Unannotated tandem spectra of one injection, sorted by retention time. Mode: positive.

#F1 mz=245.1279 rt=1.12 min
s (30-100%): [120.0752,217.1283]
m (10-30%): [127.0106,187.2019,197.0647,197.9853,200.2018,214.9887,225.0001,226.0361,227.0199]
w (0-10%): [124.0532,154.9722,157.9590,163.0243,194.0843,198.9981,211.0893,215.1664,216.8320,227.8997,228.9104]

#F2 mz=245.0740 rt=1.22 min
s (30-100%): [120.0735,186.1704,196.9870,217.0977]
m (10-30%): [113.0785,144.0767,155.0088,187.2126,215.1481,225.0558,226.0140,228.0546]
w (0-10%): [103.0329,130.9954,155.8655,161.0515,170.1578,197.2034,198.9013,200.0130,202.9665,227.1213]

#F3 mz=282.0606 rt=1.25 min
s (30-100%): [247.2241,265.1605]
m (10-30%): [135.0710,137.1414,149.1725,163.1503,177.1193,191.1814,263.1693,264.0781]
w (0-10%): [111.1414,121.1375,151.1245,153.0647,165.1984,170.0527,171.1134,198.1997,221.0724,248.0668,262.1153,266.2130]

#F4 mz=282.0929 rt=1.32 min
s (30-100%): [247.1705,265.2497]
m (10-30%): [109.0859,123.1559,135.1297,149.1375,163.1433,177.1341,191.1740,198.1739,248.1969,263.2512]
w (0-10%): [107.0879,125.1060,151.0481,157.0878,167.0886,179.1973,184.1541,245.2254,262.1409,264.1945]

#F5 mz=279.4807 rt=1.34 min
s (30-100%): [157.0536,171.0436,264.0536]
m (10-30%): [170.0405,236.0235,243.0336,261.0485,263.2285,265.0707]
w (0-10%): [158.0524,169.0272,172.1192,175.1505,217.0996,220.0740,220.9203,230.9594,234.0419,237.9185,244.1518,245.1227,262.0277]

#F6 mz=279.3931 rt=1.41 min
s (30-100%): [157.0578,171.0969,264.0720]
m (10-30%): [158.1363,170.1159,236.0181,265.1100]
w (0-10%): [186.1009,188.0275,189.1370,192.1467,203.1158,217.1570,217.9916,220.0736,234.0127,245.2672,246.9498,261.0909,261.2819,262.9725,263.7136]

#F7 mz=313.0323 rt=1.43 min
s (30-100%): [109.0615,123.0603,130.9642,133.0730,169.0190,172.0532,177.1342,219.1361,230.1042,233.1018,239.1829,249.1740,257.1684,266.9255,277.1384,287.8600,289.7107,293.1479,293.8547,294.2527,296.1230]
m (10-30%): [295.1511]

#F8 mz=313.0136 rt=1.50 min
s (30-100%): [122.9987,237.2588,253.9426,292.9627,295.0562]
m (10-30%): [109.1112,123.1607,135.0161,145.1451,159.0264,167.9906,194.8403,220.2774,239.1328,257.1638,277.0055,283.9878,293.7854,294.0110,296.0948,297.1426,298.9359]

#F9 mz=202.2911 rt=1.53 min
s (30-100%): [158.8773]
m (10-30%): [113.0972,159.9083,176.9145,183.8724]
w (0-10%): [100.9282,102.1044,103.0843,112.1146,121.1121,131.1151,132.0219,133.9279,172.0222,173.0828,178.0896,178.8384,180.9592,182.0268,182.9618,184.1280,185.0809]

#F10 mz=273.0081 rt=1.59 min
s (30-100%): [144.1132,256.0762]
m (10-30%): [143.0799,255.1054]
w (0-10%): [144.9826,161.1019,166.1786,169.9708,171.1470,184.2092,187.0187,189.0626,226.0038,228.1048,236.1193,237.0531,244.1662,250.2942,250.9035,253.0907,253.8573,270.9602]

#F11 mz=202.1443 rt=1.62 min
s (30-100%): [158.9278]
m (10-30%): [101.9782,179.9909,181.9394,183.0091,183.9855,185.0862]
w (0-10%): [112.9645,114.0219,115.9588,127.0835,146.1152,159.9264,160.9582,178.8654,180.8958,184.8027]

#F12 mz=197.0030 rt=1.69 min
s (30-100%): [133.0527,154.8653,169.0825,179.8965]
m (10-30%): [166.8117,179.0511]
w (0-10%): [135.0104,176.8549]

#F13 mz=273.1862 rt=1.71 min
s (30-100%): [144.0872,255.1485,256.1153]
m (10-30%): [143.0342]
w (0-10%): [112.9908,115.1156,145.0229,158.0841,159.2021,187.9905,214.0531,225.7531,225.9728,227.8869,231.0111,235.1171,243.8277,244.0757,245.0837,253.0641,254.1162,257.1049]

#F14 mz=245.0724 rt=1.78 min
s (30-100%): [120.0323,186.2018,217.1098]
m (10-30%): [225.9914,226.9135]
w (0-10%): [131.0491,144.0147,153.9905,161.2074,164.9594,185.9217,187.1307,188.9904,200.0049,201.9597,214.9936,221.8032,225.1214,227.1370,228.2223,230.9906,243.2095]

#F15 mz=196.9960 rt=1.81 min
s (30-100%): [133.0839,137.0804,176.9524,177.9596,179.0474]
w (0-10%): [122.8862,149.1035,151.0172,179.8750,183.8438]

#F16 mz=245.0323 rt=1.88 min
s (30-100%): [120.0844,186.1883,217.0754]
w (0-10%): [131.1122,143.9813,152.1779,164.9908,171.0842,172.1607,186.8967,188.0455,198.1159,206.9904,212.1515,215.1506,216.0533,217.2431,221.9597,225.9206,227.0060,228.1784,229.0232]

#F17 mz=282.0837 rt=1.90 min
s (30-100%): [247.2219,265.2170]
m (10-30%): [111.0928,121.1526,135.0905,137.0590,149.1133,163.1630,165.0894,263.0526]
w (0-10%): [123.0712,125.1624,139.0315,142.0690,167.0162,177.0899,245.2645,248.1959,262.0786,263.2458,264.1437,266.1469]

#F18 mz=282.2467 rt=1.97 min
s (30-100%): [247.1877,265.2168]
m (10-30%): [121.0508,123.0656,135.1028,137.0493,149.1013,163.0165,165.1026,177.0843,248.2421,266.2773]
w (0-10%): [111.1087,128.1486,133.1200,154.9985,163.2057,191.1496,203.0479,205.1310,263.1041,264.1274]

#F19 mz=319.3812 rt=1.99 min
s (30-100%): [301.0465]
m (10-30%): [211.0090,241.0574,283.0409,299.9965,302.1196]
w (0-10%): [145.1782,212.0602,229.1795,236.0525,237.0526,246.9651,259.9524,262.0844,265.1244,266.0890,279.9528,282.0594,284.0187,296.7728,297.8141,317.7740]

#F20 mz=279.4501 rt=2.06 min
s (30-100%): [157.0760,171.0898,264.0869]
m (10-30%): [170.1230,206.0461,220.0036,232.0116,233.9631,236.0106,262.0189]
w (0-10%): [143.9906,158.1148,163.1351,167.0045,186.1402,217.2404,219.0244,220.1717,220.9061,257.0402,260.0150,264.9925]

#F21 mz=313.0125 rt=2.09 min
s (30-100%): [109.1295,123.0889,131.0655,145.1158,147.0528,149.0623,167.0277,169.0798,177.0531,199.0204,219.1842,237.1397,238.2718,238.9354,240.8343,251.0109,253.9802,293.0263,294.0614,295.0451,295.3698,297.2434]

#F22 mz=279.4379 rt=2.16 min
s (30-100%): [157.0712,171.0962,264.0464]
m (10-30%): [170.0779,172.0765,220.0320,261.0881]
w (0-10%): [125.0844,133.0846,151.1290,160.0516,181.0529,188.0217,204.8529,221.1440,235.9450,237.9397,260.0451,261.7448,262.0767,263.1883,265.0418]

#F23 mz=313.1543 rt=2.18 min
s (30-100%): [110.0882,111.0145,133.1473,137.1086,139.0708,150.9804,151.1932,156.9904,166.9831,168.9966,253.9219,257.2300,282.0843,289.8311,290.2852,293.2635,294.0471,294.9563]
m (10-30%): [112.9283,202.0845,228.8346,238.1793]

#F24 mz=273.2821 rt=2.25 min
s (30-100%): [144.0621,255.1015,256.0829]
m (10-30%): [143.1321]
w (0-10%): [145.0527,159.0774,166.1717,187.0247,189.0247,208.9282,225.2565,226.9359,227.9207,230.9704,236.2405,237.1469,243.8716,245.1467,246.1156,253.1324,253.9608,257.1105]

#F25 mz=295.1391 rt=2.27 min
s (30-100%): [252.0163]
m (10-30%): [161.0987,263.0859]
w (0-10%): [119.0262,163.0218,183.0038,213.0666,216.9908,231.0315,245.0660,245.9285,248.9847,251.1893,252.9816,257.8788,264.1769,270.8011,274.9820,276.1856,276.9072,277.1057,277.8778]

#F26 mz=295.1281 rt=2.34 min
s (30-100%): [161.0885,252.0448]
m (10-30%): [157.0566,251.0151]
w (0-10%): [149.0841,168.0530,170.0531,180.9594,210.1469,230.9140,231.9283,232.1220,236.1206,247.2726,252.9385,254.0158,263.2553,274.9153,275.8907,276.9631,277.9632,278.1794]

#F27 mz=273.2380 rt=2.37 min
s (30-100%): [144.0470,255.1346,256.0681]
m (10-30%): [143.0556]
w (0-10%): [145.0038,159.0596,186.9731,189.0770,195.0117,211.0981,214.1420,226.1063,227.1954,228.0501,228.9733,241.9037,245.0891,253.0466,253.2277,253.9867,254.2292,257.1580]

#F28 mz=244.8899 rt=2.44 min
s (30-100%): [120.0855,186.1813,217.0855]
m (10-30%): [187.1804,198.9906,200.0021,228.0907]
w (0-10%): [101.0215,131.1109,132.1531,143.8653,144.1553,169.9904,180.1158,183.0253,201.0219,210.9281,215.0508,221.0027,225.0285,226.9590,233.9905]

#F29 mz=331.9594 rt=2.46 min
s (30-100%): [300.0544,313.2439]
m (10-30%): [156.0300,314.2465]
w (0-10%): [169.1153,188.8967,201.0636,229.9700,238.2518,252.0076,254.0737,272.1154,281.9985,284.0789,284.8967,287.1420,290.9905,301.1034,311.0862,313.6647,315.0091,327.9300]

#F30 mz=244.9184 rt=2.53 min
s (30-100%): [120.0544,186.2111,217.0249]
m (10-30%): [144.1366,215.0424,217.1935,225.0445]
w (0-10%): [161.0524,172.0234,187.1909,189.1155,193.2091,197.0826,197.9359,198.2156,199.0269,200.0235,209.0227,216.0300,219.8970,227.0309,242.1201]

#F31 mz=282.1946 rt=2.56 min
s (30-100%): [247.2230,265.1935]
m (10-30%): [135.0894,149.0811,153.0880,163.0916,177.1279,191.1258,248.2128,263.2342,264.2294,266.0013]
w (0-10%): [107.0578,109.1342,114.0345,121.1127,123.1381,137.1705,142.0972,157.0100,245.2692,261.9313]

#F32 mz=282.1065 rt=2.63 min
s (30-100%): [135.1350,247.1544,265.2347]
m (10-30%): [121.1099,123.1497,137.1560,149.0987,163.1622,191.1525,245.1706,248.2170,263.1728]
w (0-10%): [109.1227,139.0559,165.1216,167.1588,171.0310,177.1364,195.1235,198.0828,220.0646,266.0401]

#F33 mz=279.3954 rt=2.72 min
s (30-100%): [157.0750,171.0902,264.0476]
m (10-30%): [219.9896,245.2570,264.9940]
w (0-10%): [143.8988,154.0732,160.2094,170.0502,172.0782,192.0848,204.9862,233.8312,234.0342,236.0097,241.1508,242.0771,260.0111,261.1564,263.0970,276.9216]

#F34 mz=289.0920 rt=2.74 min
s (30-100%): [211.0471,271.0628]
m (10-30%): [159.0142,160.9444,212.9271,225.2849,241.0697,261.1305,269.0332,270.0380,272.1816]
w (0-10%): [130.0552,144.0845,159.9336,160.1278,170.1782,196.9334,235.0530,242.1751,244.9765,251.0216,253.0119]

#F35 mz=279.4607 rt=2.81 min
s (30-100%): [157.0707,171.0464,264.0718]
m (10-30%): [220.0278,220.9643,234.0145,235.9935,245.1535,259.9519,260.9298,262.0212,264.9657]
w (0-10%): [147.0835,170.0256,198.0478,218.8530,224.1778,241.9953,242.9618,247.7406,261.2728,265.1339]

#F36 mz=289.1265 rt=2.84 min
s (30-100%): [211.0519,271.0578]
m (10-30%): [224.9954,241.0476,253.0875]
w (0-10%): [119.0805,159.0405,161.0848,180.0844,198.9769,204.0085,213.9288,225.9592,236.7403,243.1520,247.9282,249.1782,260.0330,264.9914,269.0870,270.0837,272.0657]

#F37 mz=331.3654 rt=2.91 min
s (30-100%): [313.1418]
m (10-30%): [313.3243,314.1603]
w (0-10%): [125.9612,156.0586,168.9867,170.0077,218.0215,219.0730,239.1767,244.8655,251.9960,256.9913,295.2846,296.7744,300.0591,300.2114,304.9283,305.1833,309.0844,312.0405,312.2342]

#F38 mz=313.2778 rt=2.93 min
s (30-100%): [109.1159,110.0531,123.0926,133.0222,163.1664,169.0453,172.0832,173.1360,209.0847,219.2125,237.9623,265.9504,293.2137,294.0516,295.0811,296.0537,310.8544]
m (10-30%): [169.1678,177.0427,253.0860,276.2404,287.0218]

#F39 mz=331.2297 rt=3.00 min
s (30-100%): [313.1931]
m (10-30%): [169.0975,314.0735]
w (0-10%): [136.9862,170.0279,221.2404,237.1598,246.0064,252.0342,252.9889,253.8957,254.0458,255.1702,259.9284,297.0441,300.0691,300.2814,311.2129,312.0040,312.3596,314.2507,324.1155]

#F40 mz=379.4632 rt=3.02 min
s (30-100%): [268.0399]
m (10-30%): [136.0874,234.9899,248.0522,361.0541,362.0448]
w (0-10%): [168.1472,202.0531,216.9974,245.0219,261.0223,270.1519,287.9791,313.9594,331.8661,334.0259,334.3663,335.1780,355.0301,359.9529,363.1703,373.0544]

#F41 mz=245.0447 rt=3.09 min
s (30-100%): [120.0810,199.9669,217.0835]
m (10-30%): [131.0951,159.0191,187.1260,215.1020,225.0860,227.0705]
w (0-10%): [136.0529,143.9879,145.9904,147.9283,175.1468,180.1764,181.0529,196.8641,197.0499,197.8040,227.8698,228.9479,242.8657]

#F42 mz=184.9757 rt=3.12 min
s (30-100%): [109.0525,138.8968,141.0682,141.9277,160.0202,166.0845,167.2094,167.8653,173.1155]
m (10-30%): [123.0532,143.8964,165.0842,168.1016]
w (0-10%): [162.8961]

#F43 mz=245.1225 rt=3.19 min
s (30-100%): [120.0786,186.2106,217.0918]
m (10-30%): [215.0509,226.9222]
w (0-10%): [122.0317,149.1155,151.0530,172.1120,185.0860,195.1156,200.0532,213.9611,226.1084,227.0730,228.1002,229.8967,233.8346,234.7654,236.2405,237.8340,242.8970]

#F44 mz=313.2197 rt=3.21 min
s (30-100%): [101.1024,109.1013,132.9871,144.9955,151.0420,169.1043,181.1028,189.1686,270.0844,277.0538,293.3336,293.9811,295.0703,296.0076]
m (10-30%): [119.0310,225.0353,250.9333,251.9007,257.1522,270.9908,277.8395,283.8037]

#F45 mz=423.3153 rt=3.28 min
s (30-100%): [404.1144,405.1283,406.1427,407.0939]
m (10-30%): [137.0530,157.1108,183.9713,222.9593,229.1157,247.0967,252.2754,278.9875,279.1954,280.1152,317.1187,362.0798,376.1357,379.2016,383.2767,399.2125,404.3634,408.3401]

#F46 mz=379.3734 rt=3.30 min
s (30-100%): [136.0188,248.1125,268.0342]
m (10-30%): [346.1027,360.0553,361.1122,362.1638]
w (0-10%): [234.0523,249.9078,280.9985,314.9993,316.0303,316.9613,320.1468,325.1797,330.0607,331.9174,333.9249,334.9751,352.2661,362.9922,365.1163]

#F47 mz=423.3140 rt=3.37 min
s (30-100%): [360.1695,379.1371,404.0808,405.0782]
m (10-30%): [172.0219,184.8809,240.0531,278.0614,279.0415,301.3355,336.9706,340.2093,361.9639,376.8924,377.9750,380.2371,384.0189,390.0834,402.0549,405.9901,407.2237,420.3683]

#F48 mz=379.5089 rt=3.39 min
s (30-100%): [136.0430,268.0712,361.0197,362.0612,363.0753]
m (10-30%): [137.1068,285.9907,293.8969,295.9771,304.8510,306.8989,334.0804,335.9333,336.1236,338.1475,343.9869,344.1821,344.9856,349.1588,351.9318,360.0952,369.9598]

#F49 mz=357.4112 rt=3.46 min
s (30-100%): [133.0994,145.0520,207.0478]
m (10-30%): [177.1119,188.9754,195.0651,251.1419,269.1384,313.1050,338.0001,339.1344,340.1642]
w (0-10%): [151.0943,160.1780,170.9281,202.9818,314.1644,320.0457,324.8968,337.6949,341.1877,344.9479]

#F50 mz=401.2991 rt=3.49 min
s (30-100%): [133.0705,145.0922,195.0462,207.0368,295.1447,313.0798,357.1462]
m (10-30%): [147.0682,163.0473,177.0698,188.9950,215.0322,239.0607,251.0907,339.0913,383.1482]
w (0-10%): [151.0621,171.0360,189.1117,296.1228,381.0623,382.1217]

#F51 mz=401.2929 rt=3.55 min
s (30-100%): [133.0624,145.0670,177.0792,189.0052,251.1068,295.1085,313.1173,357.1949]
m (10-30%): [147.0823,163.0888,171.1080,195.0644,207.1139,215.0816,220.9892,239.1481,283.1415,339.1352,383.0764,384.1511]
w (0-10%): [127.0666,269.1970]

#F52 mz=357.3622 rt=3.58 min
s (30-100%): [133.0593,145.0505,251.1165,339.0410]
m (10-30%): [163.0434,177.0004,189.0423,195.0609,207.1115,269.0771,295.9838,313.1495,314.1221,340.1060]
w (0-10%): [119.0578,151.1115,190.0661,215.0533,240.9991,245.0873,247.0919,295.1256]

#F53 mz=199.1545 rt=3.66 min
s (30-100%): [180.0052,181.0622]
m (10-30%): [112.0962,147.0531,156.0082,156.8991,178.9426]
w (0-10%): [110.0520,123.0505,125.0219,169.1088,175.8144,176.8225,179.0876,180.1422]

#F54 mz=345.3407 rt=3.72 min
s (30-100%): [313.0830]
m (10-30%): [169.0529,314.0842]
w (0-10%): [327.0925]

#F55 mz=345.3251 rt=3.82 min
s (30-100%): [313.0653]
m (10-30%): [169.0038,327.0760]
w (0-10%): [170.0264,314.0505,314.2663,328.1044]

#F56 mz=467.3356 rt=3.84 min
s (30-100%): [379.1464,423.1536,448.0643,449.1938]
m (10-30%): [222.0318,229.1156,288.1153,291.9280,298.3350,303.1462,326.9798,336.0531,341.1473,353.8658,361.1348,405.0105,421.0250,433.0842,447.1100,450.0011,451.1476,465.0895]

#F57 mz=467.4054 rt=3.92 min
s (30-100%): [423.1739,448.1707]
m (10-30%): [213.0231,293.0735,296.9905,317.2122,326.1783,335.1388,379.1096,405.1565,424.1884,433.1156,441.2728,449.2383,450.2119]
w (0-10%): [295.0838,310.9915,360.9907,362.6779,406.1353,432.0564,436.1776]

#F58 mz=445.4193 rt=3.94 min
s (30-100%): [133.1080,145.0830,177.0723,189.0680,207.0315,215.0620,239.1055,251.0788,295.1288,339.0987,357.1447,401.1855]
m (10-30%): [163.0507,171.1006,195.0599,220.9927,233.0057,283.1198,340.1695,383.1307]
w (0-10%): [313.1018,427.0700]

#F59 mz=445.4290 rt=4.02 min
s (30-100%): [133.0834,145.0871,177.0452,195.1035,239.0774,251.0506,295.1628,339.1121,357.1664,401.1533]
m (10-30%): [189.0670,207.1069,215.1259,221.0383,232.9741,259.1077,401.3135,426.3310,427.1725]
w (0-10%): [383.2858,402.1980,429.1935]

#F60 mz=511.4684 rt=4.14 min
s (30-100%): [423.1830,467.2041,468.1172,493.0788]
m (10-30%): [229.1469,256.9705,261.0840,306.1468,411.1159,412.0530,467.6800,491.9904,495.0533,501.4904]
w (0-10%): [212.9590,257.2655,286.8342,335.0847,405.1529,449.1913,468.3705,494.1774]

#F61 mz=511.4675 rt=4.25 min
s (30-100%): [149.0844,229.0217,261.0532,273.0715,393.0532,397.8684,399.6695,405.3051,436.9592,464.1470,467.1445,467.3134,476.1157,491.4907,493.1767,494.1833,495.0823]
m (10-30%): [267.9904,286.9594,295.0534,468.8064,475.0856]

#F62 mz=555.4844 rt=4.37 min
s (30-100%): [511.2638]
m (10-30%): [251.9284,418.3039,425.0673,449.1783,464.4592,467.1927,469.3344,512.2458,536.8892,537.1134]
w (0-10%): [219.0217,302.8971,306.1156,361.0908,379.1309,406.1316,423.0950,436.9621,493.1118,495.3966,513.1852]

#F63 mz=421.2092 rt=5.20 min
s (30-100%): [177.0670,226.8477,227.8512,228.7922,258.1727,277.1165,286.9977,371.2317,401.1379,402.0988,403.2289,404.1891,405.1138,411.1380]
m (10-30%): [169.0535,215.0399,249.1137,276.1287,280.1599,374.9886,388.0366,402.9624]

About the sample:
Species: Fungi
Mass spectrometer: amaZon X
Preparation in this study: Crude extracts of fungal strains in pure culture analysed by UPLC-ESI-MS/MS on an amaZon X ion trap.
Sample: setting: root endosphere isolate; material: crude extract of pure fungal culture; method: UPLC-ESI-MS/MS, amaZon X
Dataset: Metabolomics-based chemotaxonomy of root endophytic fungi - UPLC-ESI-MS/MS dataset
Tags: Endophytes, Fungi
